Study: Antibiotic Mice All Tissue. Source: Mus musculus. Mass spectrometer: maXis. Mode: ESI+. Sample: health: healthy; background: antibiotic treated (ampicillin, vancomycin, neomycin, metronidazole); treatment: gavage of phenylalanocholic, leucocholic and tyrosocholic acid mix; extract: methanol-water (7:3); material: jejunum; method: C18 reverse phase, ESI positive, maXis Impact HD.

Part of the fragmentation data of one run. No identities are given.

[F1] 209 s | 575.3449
ProductMz: 248.125; 215.139; 147.077; 187.146; 197.130; 86.098; 130.053; 231.098; 310.215; 242.153
int: 1.00; 0.57; 0.55; 0.37; 0.35; 0.24; 0.21; 0.20; 0.18; 0.18

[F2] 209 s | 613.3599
ProductMz: 500.276; 183.150; 211.145; 501.279; 197.129; 403.225; 207.100; 126.055; 613.359; 215.142
int: 1.00; 0.92; 0.72; 0.39; 0.35; 0.32; 0.24; 0.21; 0.21; 0.19

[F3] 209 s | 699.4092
ProductMz: 316.189; 197.127; 169.135; 430.234; 214.122; 244.132; 229.157; 317.194; 219.132; 311.172
int: 1.00; 0.45; 0.40; 0.30; 0.29; 0.23; 0.23; 0.22; 0.18; 0.18

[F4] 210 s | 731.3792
ProductMz: 230.115; 398.211; 136.075; 731.375; 502.277; 474.272; 231.120; 399.210; 301.154; 187.108
int: 1.00; 0.36; 0.21; 0.19; 0.16; 0.13; 0.12; 0.12; 0.08; 0.08

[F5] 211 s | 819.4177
ProductMz: 819.416; 587.273; 569.267; 700.365; 215.142; 458.234; 385.138; 498.229; 243.137; 682.345
int: 1.00; 0.60; 0.47; 0.38; 0.28; 0.27; 0.24; 0.24; 0.23; 0.23

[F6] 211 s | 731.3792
ProductMz: 230.116; 398.204; 502.271; 231.117; 731.385; 474.279; 244.128; 136.078; 242.149; 503.272
int: 1.00; 0.54; 0.23; 0.20; 0.14; 0.13; 0.13; 0.13; 0.11; 0.11

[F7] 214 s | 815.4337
ProductMz: 357.178; 470.264; 815.440; 442.238; 371.197; 541.307; 442.273; 286.140; 726.397; 258.107
int: 1.00; 0.76; 0.66; 0.62; 0.61; 0.59; 0.42; 0.42; 0.42; 0.35

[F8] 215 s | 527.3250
ProductMz: 214.157; 187.109; 197.130; 196.147; 242.152; 169.134; 129.067; 224.141; 215.161; 211.145
int: 1.00; 0.55; 0.40; 0.36; 0.33; 0.17; 0.17; 0.14; 0.11; 0.10

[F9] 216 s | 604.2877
ProductMz: 310.178; 213.125; 203.104; 330.149; 312.140; 195.116; 219.113; 217.065; 311.181; 267.117
int: 1.00; 0.96; 0.68; 0.18; 0.16; 0.14; 0.14; 0.12; 0.12; 0.12

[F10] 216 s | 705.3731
ProductMz: 229.156; 202.084; 244.094; 230.158; 187.108; 201.125; 244.132; 328.117; 315.172; 228.134
int: 1.00; 0.26; 0.23; 0.17; 0.16; 0.14; 0.14; 0.11; 0.09; 0.07

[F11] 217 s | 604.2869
ProductMz: 213.124; 310.179; 203.104; 195.114; 311.182; 312.148; 244.133; 267.119; 295.111; 219.112
int: 1.00; 0.97; 0.29; 0.17; 0.16; 0.14; 0.12; 0.11; 0.11; 0.10

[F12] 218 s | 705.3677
ProductMz: 229.155; 156.080; 665.275; 386.107; 705.370; 455.201; 217.120; 244.091; 366.219; 187.106
int: 1.00; 0.35; 0.23; 0.22; 0.18; 0.18; 0.17; 0.17; 0.16; 0.15

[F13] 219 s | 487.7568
ProductMz: 244.132; 215.141; 302.175; 216.100; 267.112; 110.073; 203.102; 147.077; 454.259; 240.135
int: 1.00; 0.94; 0.75; 0.67; 0.57; 0.48; 0.44; 0.35; 0.34; 0.31

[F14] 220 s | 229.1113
ProductMz: 110.073; 176.083; 156.079; 84.048; 198.091; 175.123; 221.105; 129.104; 112.082; 138.067
int: 1.00; 0.40; 0.28; 0.17; 0.14; 0.14; 0.13; 0.13; 0.12; 0.12

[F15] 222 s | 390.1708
ProductMz: 204.135; 175.121; 186.124; 214.119; 129.104; 169.099; 116.072; 187.111; 319.166; 147.081
int: 1.00; 0.80; 0.64; 0.53; 0.47; 0.46; 0.37; 0.36; 0.27; 0.27

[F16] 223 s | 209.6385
ProductMz: 84.083; 130.087; 129.106; 110.071; 116.071; 175.118; 147.117; 127.089; 139.084; 84.050
int: 1.00; 0.59; 0.49; 0.41; 0.31; 0.25; 0.25; 0.17; 0.12; 0.10

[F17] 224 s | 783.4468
ProductMz: 527.327; 783.451; 450.242; 257.127; 183.152; 528.330; 211.146; 324.233; 317.186; 580.352
int: 1.00; 0.39; 0.37; 0.34; 0.31; 0.28; 0.24; 0.21; 0.21; 0.19

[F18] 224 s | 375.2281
ProductMz: 201.125; 130.088; 156.105; 147.114; 129.102; 175.120; 183.117; 84.083; 141.106; 110.072
int: 1.00; 0.59; 0.43; 0.43; 0.37; 0.36; 0.32; 0.27; 0.23; 0.22

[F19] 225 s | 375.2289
ProductMz: 201.126; 130.088; 147.114; 129.104; 84.083; 183.116; 156.104; 102.057; 110.075; 141.104
int: 1.00; 0.51; 0.48; 0.44; 0.38; 0.36; 0.32; 0.18; 0.17; 0.16

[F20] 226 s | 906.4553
ProductMz: 906.458; 787.396; 674.313; 656.299; 375.232; 545.266; 527.257; 706.340; 788.402; 635.299
int: 1.00; 0.37; 0.32; 0.29; 0.19; 0.15; 0.15; 0.15; 0.15; 0.12

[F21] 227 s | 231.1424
ProductMz: 84.082; 130.088; 129.104; 175.119; 155.122; 147.115; 116.075; 110.072; 115.054; 141.104
int: 1.00; 0.61; 0.38; 0.27; 0.23; 0.18; 0.17; 0.17; 0.15; 0.15

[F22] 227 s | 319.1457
ProductMz: 110.073; 130.088; 86.100; 129.106; 147.114; 84.084; 156.082; 143.121; 173.128; 83.063
int: 1.00; 0.17; 0.16; 0.13; 0.12; 0.09; 0.09; 0.08; 0.08; 0.07

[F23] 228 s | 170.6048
ProductMz: 110.074; 93.048; 84.083; 83.064; 111.079; 95.061; 82.054; 116.074; 129.105; 96.066
int: 1.00; 0.24; 0.15; 0.14; 0.09; 0.04; 0.03; 0.03; 0.03; 0.03

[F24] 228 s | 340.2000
ProductMz: 110.074; 156.079; 147.116; 157.139; 129.106; 86.100; 183.117; 95.063; 112.090; 130.107
int: 1.00; 0.52; 0.14; 0.12; 0.11; 0.09; 0.09; 0.09; 0.08; 0.07

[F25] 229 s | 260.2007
ProductMz: 84.084; 130.088; 110.073; 129.105; 91.058; 84.047; 147.113; 158.094; 85.086; 136.077
int: 1.00; 0.60; 0.51; 0.21; 0.21; 0.21; 0.16; 0.15; 0.14; 0.13

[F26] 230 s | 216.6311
ProductMz: 144.083; 84.083; 110.074; 129.105; 130.091; 175.121; 116.072; 156.078; 120.082; 145.086
int: 1.00; 0.51; 0.50; 0.43; 0.37; 0.36; 0.28; 0.26; 0.24; 0.20

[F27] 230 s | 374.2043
ProductMz: 147.117; 262.143; 129.105; 204.139; 130.088; 200.140; 185.168; 244.133; 86.099; 145.063
int: 1.00; 1.00; 0.98; 0.61; 0.49; 0.48; 0.48; 0.36; 0.33; 0.33

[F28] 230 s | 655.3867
ProductMz: 183.149; 208.110; 211.146; 637.378; 339.207; 199.183; 294.186; 322.180; 399.264; 215.141
int: 1.00; 0.91; 0.87; 0.86; 0.71; 0.68; 0.62; 0.62; 0.49; 0.43

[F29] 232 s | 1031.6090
ProductMz: 480.286; 481.290; 498.296; 462.276; 516.309; 482.289; 463.279; 499.301; 1031.609; 517.310
int: 1.00; 0.29; 0.21; 0.17; 0.13; 0.08; 0.06; 0.05; 0.05; 0.04

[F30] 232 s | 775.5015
ProductMz: 480.286; 260.200; 462.275; 481.290; 126.024; 337.258; 463.277; 498.297; 355.267; 482.287
int: 1.00; 0.52; 0.43; 0.36; 0.22; 0.16; 0.14; 0.13; 0.12; 0.09
